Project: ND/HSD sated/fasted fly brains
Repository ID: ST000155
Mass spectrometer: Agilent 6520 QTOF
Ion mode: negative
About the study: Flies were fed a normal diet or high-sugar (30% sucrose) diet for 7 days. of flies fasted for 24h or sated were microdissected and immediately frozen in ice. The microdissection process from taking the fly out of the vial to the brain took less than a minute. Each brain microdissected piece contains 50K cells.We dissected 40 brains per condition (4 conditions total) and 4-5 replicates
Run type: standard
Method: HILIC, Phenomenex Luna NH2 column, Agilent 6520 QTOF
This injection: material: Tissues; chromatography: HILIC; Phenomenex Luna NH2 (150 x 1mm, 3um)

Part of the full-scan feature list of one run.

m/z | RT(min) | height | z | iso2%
283.263 | 16.07 | 8.9e2 | - | -
259.921 | 16.09 | 6.4e2 | - | -
236.864 | 16.09 | 6.0e2 | - | -
311.901 | 16.11 | 9.4e2 | - | -
794.011 | 16.11 | 5.5e2 | - | -
395.871 | 16.11 | 5.4e2 | - | -
338.894 | 16.12 | 6.6e2 | - | -
134.971 | 16.14 | 6.8e2 | - | -
257.923 | 16.16 | 8.3e2 | - | -
192.952 | 16.16 | 6.2e2 | - | -
270.889 | 16.19 | 1.3e3 | - | -
442.865 | 16.19 | 1.0e3 | - | -
204.912 | 16.19 | 6.8e2 | - | -
140.937 | 16.19 | 6.4e2 | - | -
233.060 | 16.19 | 6.2e2 | - | -
248.870 | 16.24 | 8.2e2 | - | -
325.014 | 16.24 | 7.5e2 | - | -
372.866 | 16.26 | 7.1e2 | - | -
365.890 | 16.29 | 7.7e2 | - | -
283.265 | 16.29 | 7.6e2 | - | -
335.903 | 16.36 | 8.4e2 | - | -
290.908 | 16.36 | 7.9e2 | - | -
198.954 | 16.36 | 5.5e2 | - | -
412.822 | 16.39 | 8.9e2 | - | -
268.901 | 16.39 | 8.4e2 | - | -
397.862 | 16.39 | 6.1e2 | - | -
209.933 | 16.42 | 7.1e2 | - | -
198.951 | 16.42 | 6.7e2 | - | -
176.930 | 16.42 | 5.4e2 | - | -
152.931 | 16.44 | 9.6e2 | - | -
380.906 | 16.44 | 5.8e2 | - | -
247.046 | 16.46 | 8.0e2 | - | -
304.169 | 16.46 | 5.4e2 | - | -
186.971 | 16.47 | 7.4e2 | - | -
235.923 | 16.47 | 7.2e2 | - | -
371.867 | 16.47 | 7.0e2 | - | -
134.936 | 16.49 | 6.9e2 | - | -
208.072 | 16.49 | 5.4e2 | - | -
312.901 | 16.51 | 1.3e3 | - | -
194.938 | 16.52 | 1.0e3 | - | -
397.863 | 16.52 | 9.1e2 | - | -
173.076 | 16.52 | 7.0e2 | - | -
490.798 | 16.52 | 6.9e2 | - | -
259.921 | 16.54 | 6.2e2 | - | -
198.955 | 16.57 | 5.8e2 | - | -
188.902 | 16.59 | 1.1e3 | - | -
248.870 | 16.59 | 6.8e2 | - | -
283.261 | 16.62 | 8.6e2 | - | -
338.897 | 16.62 | 8.0e2 | - | -
212.912 | 16.62 | 7.4e2 | - | -
140.937 | 16.64 | 6.8e2 | - | -
353.858 | 16.64 | 5.7e2 | - | -
354.853 | 16.66 | 7.1e2 | - | -
247.041 | 16.66 | 6.9e2 | - | -
534.802 | 16.71 | 8.1e2 | - | -
260.920 | 16.72 | 6.8e2 | - | -
235.922 | 16.72 | 5.9e2 | - | -
807.986 | 16.72 | 5.5e2 | - | -
518.852 | 16.77 | 5.3e2 | - | -
430.831 | 16.79 | 1.1e3 | - | -
208.067 | 16.79 | 6.3e2 | - | -
414.869 | 16.79 | 6.0e2 | - | -
257.926 | 16.81 | 1.1e3 | - | -
283.264 | 16.81 | 7.7e2 | - | -
395.866 | 16.82 | 6.5e2 | - | -
98.953 | 16.82 | 5.5e2 | - | -
143.107 | 16.87 | 9.4e2 | - | -
335.900 | 16.91 | 1.2e3 | - | -
188.901 | 16.91 | 7.6e2 | - | -
257.922 | 16.91 | 7.4e2 | - | -
397.867 | 16.92 | 1.0e3 | - | -
395.871 | 16.92 | 6.8e2 | - | -
368.883 | 16.94 | 5.4e2 | - | -
956.974 | 16.96 | 1.1e3 | - | -
290.907 | 16.96 | 7.6e2 | - | -
259.923 | 16.97 | 6.5e2 | - | -
188.905 | 16.97 | 5.8e2 | - | -
365.888 | 16.99 | 1.1e3 | - | -
337.898 | 17.01 | 1.2e3 | - | -
534.809 | 17.01 | 9.3e2 | - | -
444.863 | 17.01 | 9.1e2 | - | -
165.019 | 17.02 | 6.3e2 | - | -
353.858 | 17.02 | 5.6e2 | - | -
367.882 | 17.04 | 6.9e2 | - | -
174.058 | 17.04 | 5.9e2 | - | -
311.902 | 17.06 | 1.4e3 | - | -
372.865 | 17.06 | 8.9e2 | - | -
138.941 | 17.07 | 1.1e3 | - | -
268.900 | 17.07 | 8.8e2 | - | -
365.892 | 17.09 | 1.0e3 | - | -
188.902 | 17.09 | 7.6e2 | - | -
176.928 | 17.09 | 5.4e2 | - | -
475.837 | 17.11 | 6.1e2 | - | -
186.974 | 17.11 | 5.5e2 | - | -
259.923 | 17.12 | 6.1e2 | - | -
289.908 | 17.14 | 1.0e3 | - | -
983.999 | 17.14 | 5.8e2 | - | -
247.042 | 17.17 | 5.5e2 | - | -
176.047 | 17.17 | 5.4e2 | - | -
283.262 | 17.19 | 6.4e2 | - | -
270.886 | 17.21 | 1.2e3 | - | -
212.913 | 17.21 | 7.5e2 | - | -
412.828 | 17.22 | 1.1e3 | - | -
440.868 | 17.22 | 7.5e2 | - | -
473.843 | 17.22 | 6.8e2 | - | -
259.921 | 17.24 | 7.9e2 | - | -
199.170 | 17.24 | 5.6e2 | - | -
194.904 | 17.26 | 8.5e2 | - | -
208.066 | 17.26 | 5.8e2 | - | -
173.078 | 17.27 | 6.1e2 | - | -
475.843 | 17.29 | 7.3e2 | - | -
367.885 | 17.31 | 5.4e2 | - | -
174.060 | 17.32 | 5.3e2 | - | -
199.168 | 17.34 | 5.5e2 | - | -
138.940 | 17.36 | 1.3e3 | - | -
140.937 | 17.36 | 5.8e2 | - | -
165.021 | 17.37 | 7.7e2 | - | -
578.815 | 17.37 | 7.5e2 | - | -
490.801 | 17.37 | 5.8e2 | - | -
314.898 | 17.37 | 5.4e2 | - | -
235.922 | 17.39 | 7.5e2 | - | -
255.232 | 17.44 | 1.3e3 | - | -
176.046 | 17.46 | 7.4e2 | - | -
444.861 | 17.46 | 5.5e2 | - | -
354.858 | 17.47 | 5.9e2 | - | -
194.931 | 17.49 | 1.0e3 | - | -
208.067 | 17.49 | 6.2e2 | - | -
444.864 | 17.52 | 7.9e2 | - | -
212.918 | 17.52 | 6.4e2 | - | -
255.236 | 17.59 | 1.0e3 | - | -
578.811 | 17.61 | 1.1e3 | - | -
176.044 | 17.61 | 8.4e2 | - | -
656.791 | 17.61 | 6.1e2 | - | -
691.976 | 17.62 | 1.1e3 | - | -
500.837 | 17.62 | 6.3e2 | - | -
255.233 | 17.64 | 1.2e3 | - | -
475.840 | 17.66 | 1.3e3 | - | -
208.072 | 17.67 | 6.7e2 | - | -
129.091 | 17.69 | 5.4e2 | - | -
435.086 | 17.71 | 8.0e2 | - | -
318.889 | 17.71 | 6.0e2 | - | -
194.935 | 17.79 | 1.3e3 | - | -
372.867 | 17.79 | 7.2e2 | - | -
272.881 | 17.79 | 6.8e2 | - | -
171.139 | 17.81 | 8.8e2 | - | -
536.806 | 17.81 | 6.6e2 | - | -
270.884 | 17.84 | 9.7e2 | - | -
143.107 | 17.84 | 9.3e2 | - | -
137.937 | 17.84 | 6.4e2 | - | -
577.822 | 17.86 | 5.8e2 | - | -
94.981 | 17.87 | 5.9e2 | - | -
318.886 | 17.89 | 8.3e2 | - | -
354.859 | 17.89 | 7.8e2 | - | -
416.871 | 17.89 | 5.4e2 | - | -
115.077 | 17.91 | 6.9e2 | - | -
176.928 | 17.91 | 6.4e2 | - | -
490.800 | 17.92 | 7.4e2 | - | -
353.855 | 17.92 | 6.5e2 | - | -
458.833 | 17.92 | 6.5e2 | - | -
435.079 | 17.94 | 9.0e2 | - | -
500.837 | 17.94 | 7.6e2 | - | -
415.866 | 17.94 | 5.4e2 | - | -
283.262 | 17.96 | 8.2e2 | - | -
260.921 | 17.99 | 6.8e2 | - | -
174.060 | 17.99 | 5.5e2 | - | -
457.831 | 18.01 | 7.6e2 | - | -
59.015 | 18.01 | 6.5e2 | - | -
198.956 | 18.02 | 6.4e2 | - | -
141.017 | 18.02 | 6.0e2 | - | -
98.952 | 18.02 | 5.4e2 | - | -
173.076 | 18.04 | 6.5e2 | - | -
372.870 | 18.04 | 5.6e2 | - | -
289.907 | 18.06 | 9.9e2 | - | -
165.018 | 18.06 | 7.4e2 | - | -
208.068 | 18.07 | 7.3e2 | - | -
290.908 | 18.07 | 7.2e2 | - | -
186.973 | 18.07 | 6.5e2 | - | -
441.873 | 18.07 | 5.7e2 | - | -
431.834 | 18.09 | 5.9e2 | - | -
194.938 | 18.11 | 1.3e3 | - | -
354.855 | 18.11 | 8.6e2 | - | -
174.057 | 18.11 | 6.1e2 | - | -
477.837 | 18.11 | 6.1e2 | - | -
413.825 | 18.16 | 7.1e2 | - | -
353.859 | 18.16 | 7.0e2 | - | -
577.823 | 18.19 | 6.0e2 | - | -
691.975 | 18.21 | 9.2e2 | - | -
209.935 | 18.22 | 1.1e3 | - | -
212.924 | 18.24 | 6.2e2 | - | -
416.869 | 18.24 | 5.6e2 | - | -
435.086 | 18.27 | 5.4e2 | - | -
143.109 | 18.29 | 8.8e2 | - | -
270.939 | 18.29 | 6.7e2 | - | -
259.920 | 18.32 | 9.1e2 | - | -
372.866 | 18.34 | 8.1e2 | - | -
314.909 | 18.34 | 7.1e2 | - | -
413.827 | 18.36 | 7.9e2 | - | -
114.928 | 18.36 | 5.7e2 | - | -
290.906 | 18.36 | 5.5e2 | - | -
1030.011 | 18.37 | 9.7e2 | - | -
380.906 | 18.39 | 9.3e2 | - | -
656.795 | 18.39 | 8.4e2 | - | -
255.233 | 18.41 | 1.2e3 | - | -
270.888 | 18.41 | 7.1e2 | - | -
956.975 | 18.42 | 1.1e3 | - | -
186.974 | 18.42 | 6.5e2 | - | -
983.988 | 18.42 | 6.2e2 | - | -
235.181 | 18.42 | 5.6e2 | - | -
441.873 | 18.42 | 5.6e2 | - | -
283.267 | 18.44 | 6.1e2 | - | -
550.764 | 18.44 | 5.7e2 | - | -
579.812 | 18.51 | 9.2e2 | 1 | -
365.892 | 18.51 | 7.4e2 | - | -
137.937 | 18.51 | 7.2e2 | - | -
613.788 | 18.51 | 7.0e2 | - | -
380.902 | 18.51 | 5.7e2 | - | -
198.955 | 18.54 | 7.8e2 | - | -
283.262 | 18.54 | 6.7e2 | - | -
307.079 | 18.56 | 7.0e2 | - | -
272.884 | 18.56 | 5.3e2 | - | -
442.866 | 18.57 | 1.0e3 | - | -
314.909 | 18.57 | 6.2e2 | - | -
595.782 | 18.59 | 8.7e2 | - | -
115.075 | 18.59 | 7.2e2 | - | -
596.788 | 18.59 | 6.9e2 | - | -
550.772 | 18.61 | 6.6e2 | - | -
235.924 | 18.61 | 5.4e2 | - | -
290.905 | 18.62 | 6.5e2 | - | -
365.886 | 18.64 | 7.6e2 | - | -
353.862 | 18.64 | 7.2e2 | - | -
441.871 | 18.64 | 6.9e2 | - | -
708.774 | 18.66 | 6.3e2 | - | -
491.801 | 18.67 | 6.5e2 | - | -
492.799 | 18.69 | 7.3e2 | - | -
198.953 | 18.69 | 6.2e2 | - | -
372.864 | 18.71 | 1.3e3 | - | -
199.169 | 18.71 | 7.4e2 | - | -
195.033 | 18.71 | 6.1e2 | - | -
265.147 | 18.71 | 5.7e2 | - | -
761.768 | 18.71 | 5.4e2 | - | -
176.046 | 18.72 | 8.6e2 | - | -
551.815 | 18.72 | 7.8e2 | - | -
637.784 | 18.72 | 7.6e2 | - | -
640.781 | 18.72 | 6.6e2 | - | -
502.835 | 18.72 | 5.5e2 | - | -
366.986 | 18.74 | 1.4e3 | - | -
380.902 | 18.74 | 1.1e3 | - | -
353.858 | 18.74 | 9.9e2 | - | -
283.265 | 18.74 | 7.1e2 | - | -
283.028 | 18.74 | 6.2e2 | - | -
209.933 | 18.74 | 5.9e2 | - | -
159.115 | 18.76 | 1.1e3 | - | -
441.876 | 18.76 | 9.0e2 | - | -
198.957 | 18.76 | 8.3e2 | - | -
431.833 | 18.76 | 6.5e2 | - | -
593.782 | 18.76 | 6.1e2 | - | -
497.045 | 18.76 | 5.9e2 | - | -
255.233 | 18.77 | 1.2e3 | - | -
517.851 | 18.77 | 1.2e3 | - | -
413.875 | 18.77 | 1.2e3 | - | -
333.025 | 18.77 | 8.9e2 | - | -
215.069 | 18.77 | 8.6e2 | - | -
551.820 | 18.77 | 8.5e2 | - | -
639.783 | 18.77 | 8.4e2 | - | -
499.843 | 18.77 | 7.5e2 | - | -
203.102 | 18.77 | 6.7e2 | - | -
311.018 | 18.77 | 6.6e2 | - | -
431.233 | 18.77 | 6.3e2 | - | -
186.976 | 18.77 | 5.8e2 | - | -
759.773 | 18.77 | 5.5e2 | - | -
612.787 | 18.79 | 1.4e3 | - | -
595.787 | 18.79 | 1.1e3 | - | -
439.876 | 18.79 | 1.1e3 | - | -
455.838 | 18.79 | 1.1e3 | - | -
691.975 | 18.79 | 8.9e2 | - | -
554.817 | 18.79 | 8.8e2 | - | -
432.833 | 18.79 | 7.7e2 | - | -
98.953 | 18.79 | 6.6e2 | - | -
622.823 | 18.79 | 5.8e2 | - | -
358.881 | 18.79 | 5.3e2 | - | -
519.849 | 18.81 | 1.2e3 | - | -
537.806 | 18.81 | 1.0e3 | - | -
354.858 | 18.81 | 9.6e2 | - | -
143.106 | 18.81 | 9.0e2 | - | -
176.982 | 18.81 | 8.2e2 | - | -
442.873 | 18.81 | 7.8e2 | - | -
658.791 | 18.81 | 7.0e2 | - | -
760.765 | 18.81 | 6.3e2 | - | -
520.847 | 18.82 | 1.1e3 | - | -
580.816 | 18.82 | 1.1e3 | 1 | -
372.869 | 18.82 | 9.4e2 | - | -
560.807 | 18.82 | 8.2e2 | 1 | -
343.000 | 18.82 | 8.2e2 | - | -
734.771 | 18.82 | 8.2e2 | - | -
285.049 | 18.82 | 6.8e2 | - | -
682.794 | 18.82 | 6.0e2 | - | -
275.881 | 18.82 | 5.9e2 | - | -
553.820 | 18.84 | 1.1e3 | - | -
152.931 | 18.84 | 1.1e3 | - | -
431.838 | 18.84 | 7.0e2 | - | -
716.764 | 18.84 | 5.3e2 | - | -
577.820 | 18.86 | 1.4e3 | - | -
318.891 | 18.86 | 1.1e3 | - | -
371.869 | 18.86 | 1.0e3 | - | -
365.986 | 18.86 | 1.0e3 | - | -
630.794 | 18.86 | 6.8e2 | - | -
516.800 | 18.86 | 6.4e2 | - | -
59.015 | 18.86 | 5.9e2 | - | -
614.783 | 18.86 | 5.7e2 | - | -
380.908 | 18.87 | 8.8e2 | - | -
366.894 | 18.87 | 8.5e2 | - | -
143.109 | 18.87 | 6.9e2 | - | -
441.868 | 18.87 | 6.7e2 | - | -
270.885 | 18.89 | 7.6e2 | - | -
155.061 | 18.89 | 6.6e2 | - | -
478.837 | 18.89 | 6.6e2 | - | -
690.769 | 18.89 | 6.1e2 | - | -
134.973 | 18.91 | 7.1e2 | - | -
114.928 | 18.91 | 5.9e2 | - | -
339.905 | 18.92 | 5.8e2 | - | -
211.041 | 18.97 | 1.2e3 | - | -
259.938 | 19.01 | 1.0e3 | - | -
153.002 | 19.01 | 7.5e2 | - | -
134.988 | 19.01 | 5.5e2 | - | -
536.821 | 19.01 | 5.3e2 | - | -
319.997 | 19.02 | 1.3e3 | - | -
192.923 | 19.02 | 1.1e3 | - | -
392.962 | 19.02 | 7.6e2 | - | -
94.997 | 19.02 | 5.9e2 | - | -
173.097 | 19.04 | 1.1e3 | - | -
137.953 | 19.04 | 9.9e2 | - | -
243.020 | 19.04 | 9.8e2 | - | -
187.115 | 19.04 | 9.7e2 | - | -
71.029 | 19.04 | 9.0e2 | - | -
395.974 | 19.04 | 8.1e2 | - | -
354.873 | 19.04 | 5.9e2 | - | -
118.032 | 19.04 | 5.8e2 | - | -
315.980 | 19.04 | 5.8e2 | - | -
279.054 | 19.04 | 5.6e2 | - | -
176.945 | 19.06 | 9.9e2 | - | -
115.094 | 19.06 | 7.9e2 | - | -
171.156 | 19.06 | 7.7e2 | - | -
176.997 | 19.06 | 7.0e2 | - | -
358.893 | 19.06 | 6.9e2 | - | -
114.944 | 19.06 | 6.6e2 | - | -
967.997 | 19.06 | 5.8e2 | - | -
120.055 | 19.06 | 5.5e2 | - | -
572.087 | 19.06 | 5.4e2 | - | -
320.995 | 19.07 | 1.4e3 | - | -
257.942 | 19.07 | 1.3e3 | - | -
255.250 | 19.07 | 1.2e3 | - | -
112.954 | 19.07 | 1.2e3 | - | -
270.900 | 19.07 | 1.0e3 | - | -
320.989 | 19.09 | 1.0e3 | - | -
196.926 | 19.09 | 7.4e2 | - | -
588.959 | 19.09 | 6.3e2 | - | -
274.899 | 19.11 | 1.3e3 | - | -
214.931 | 19.11 | 1.2e3 | - | -
996.011 | 19.11 | 1.2e3 | - | -
260.936 | 19.11 | 8.9e2 | - | -
440.973 | 19.11 | 6.7e2 | - | -
174.075 | 19.11 | 5.9e2 | - | -
348.955 | 19.11 | 5.8e2 | - | -
464.932 | 19.12 | 1.2e3 | - | -
540.936 | 19.12 | 1.1e3 | - | -
691.983 | 19.12 | 8.8e2 | - | -
134.983 | 19.12 | 8.0e2 | - | -
186.983 | 19.12 | 7.8e2 | - | -
313.982 | 19.12 | 6.6e2 | - | -
474.944 | 19.14 | 1.2e3 | - | -
430.844 | 19.14 | 8.6e2 | - | -
560.898 | 19.14 | 6.5e2 | - | -
141.020 | 19.14 | 6.1e2 | - | -
416.892 | 19.14 | 5.5e2 | - | -
622.827 | 19.14 | 5.5e2 | - | -
77.048 | 19.16 | 9.2e2 | - | -
524.978 | 19.16 | 7.9e2 | - | -
415.879 | 19.16 | 5.5e2 | - | -
283.274 | 19.16 | 5.4e2 | - | -
520.857 | 19.16 | 5.4e2 | - | -
576.957 | 19.17 | 1.3e3 | - | -
558.943 | 19.17 | 8.3e2 | - | -
488.960 | 19.17 | 7.4e2 | - | -
580.823 | 19.17 | 5.9e2 | - | -
452.983 | 19.17 | 5.7e2 | - | -
602.951 | 19.17 | 5.6e2 | - | -
500.847 | 19.19 | 1.1e3 | - | -
364.898 | 19.19 | 7.7e2 | - | -
579.820 | 19.19 | 7.1e2 | - | -
473.852 | 19.21 | 1.1e3 | - | -
458.836 | 19.21 | 6.8e2 | - | -
290.038 | 19.21 | 6.7e2 | - | -
372.867 | 19.22 | 7.6e2 | - | -
133.016 | 19.24 | 1.4e3 | - | -
152.933 | 19.24 | 1.2e3 | - | -
427.880 | 19.24 | 1.0e3 | - | -
519.849 | 19.24 | 9.8e2 | - | -
380.973 | 19.24 | 8.4e2 | - | -
356.994 | 19.24 | 7.2e2 | - | -
416.276 | 19.24 | 6.8e2 | - | -
